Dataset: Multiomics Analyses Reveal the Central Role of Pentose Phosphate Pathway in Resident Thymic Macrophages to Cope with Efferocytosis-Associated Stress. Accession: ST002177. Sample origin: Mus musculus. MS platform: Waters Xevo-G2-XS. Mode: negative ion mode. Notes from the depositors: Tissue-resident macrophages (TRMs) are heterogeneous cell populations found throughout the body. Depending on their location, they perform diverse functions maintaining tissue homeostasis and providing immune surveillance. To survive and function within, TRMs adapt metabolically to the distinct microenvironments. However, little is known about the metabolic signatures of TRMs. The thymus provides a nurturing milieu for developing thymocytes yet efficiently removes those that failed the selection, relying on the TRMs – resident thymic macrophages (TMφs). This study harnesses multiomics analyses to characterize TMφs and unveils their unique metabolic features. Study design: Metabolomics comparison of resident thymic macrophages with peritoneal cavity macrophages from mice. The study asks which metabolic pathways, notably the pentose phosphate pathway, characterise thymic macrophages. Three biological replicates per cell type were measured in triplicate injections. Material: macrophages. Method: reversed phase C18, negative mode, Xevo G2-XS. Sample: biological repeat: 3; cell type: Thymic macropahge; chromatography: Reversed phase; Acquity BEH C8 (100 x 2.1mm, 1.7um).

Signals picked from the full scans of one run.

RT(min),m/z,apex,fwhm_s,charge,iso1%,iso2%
4.10,255.232,3.2e6,5,-,-,-
4.14,325.184,6.4e5,6,1,14,-
4.18,374.244,3.8e6,3,-,-,-
4.18,293.178,8.7e5,3,-,-,-
4.22,281.248,5.5e5,4,1,15,-
4.30,339.199,4.6e5,5,-,-,-
4.32,269.248,9.7e4,5,-,-,-
4.35,146.966,1.5e4,37,-,-,-
4.45,325.310,2.8e4,17,-,-,-
4.55,283.265,4.4e6,4,1,24,2
4.68,325.184,8.1e3,8,-,-,-
4.82,339.326,4.2e5,18,1,18,-
4.98,331.267,1.0e6,31,1,20,6
5.01,94.981,1.0e5,137,-,-,-
5.01,377.272,3.9e4,15,-,-,-
5.06,149.995,2.4e4,18,-,-,-
5.08,283.264,2.7e6,6,1,17,-
5.11,205.160,2.8e6,3,-,-,-
5.15,616.472,6.3e4,8,-,-,-
5.19,834.528,1.4e5,12,1,55,-
5.21,687.544,5.8e4,22,-,-,-
5.23,821.533,2.2e5,4,-,-,-
5.30,722.512,1.2e5,24,1,44,-
5.34,885.548,2.3e6,11,1,48,14
5.39,748.524,8.4e4,3,-,-,-
5.44,764.554,3.7e5,25,1,34,8
5.59,843.550,3.2e4,20,-,-,-
5.61,821.566,3.9e4,18,1,43,-
5.63,795.552,3.5e4,23,-,-,-
5.74,149.995,5.7e4,48,-,-,-
5.84,293.178,2.6e4,36,-,-,-
5.84,146.966,1.1e4,26,-,-,-
5.84,297.153,6.9e3,10,-,-,-
5.86,265.147,1.2e5,59,1,10,-
5.86,325.183,4.6e4,47,-,-,-
5.86,339.199,3.2e4,44,-,-,-
5.86,311.168,3.1e4,47,-,-,-
5.94,135.971,9.6e4,57,-,-,-
5.94,572.482,1.5e4,7,-,-,-
6.12,821.497,5.4e4,7,1,47,-
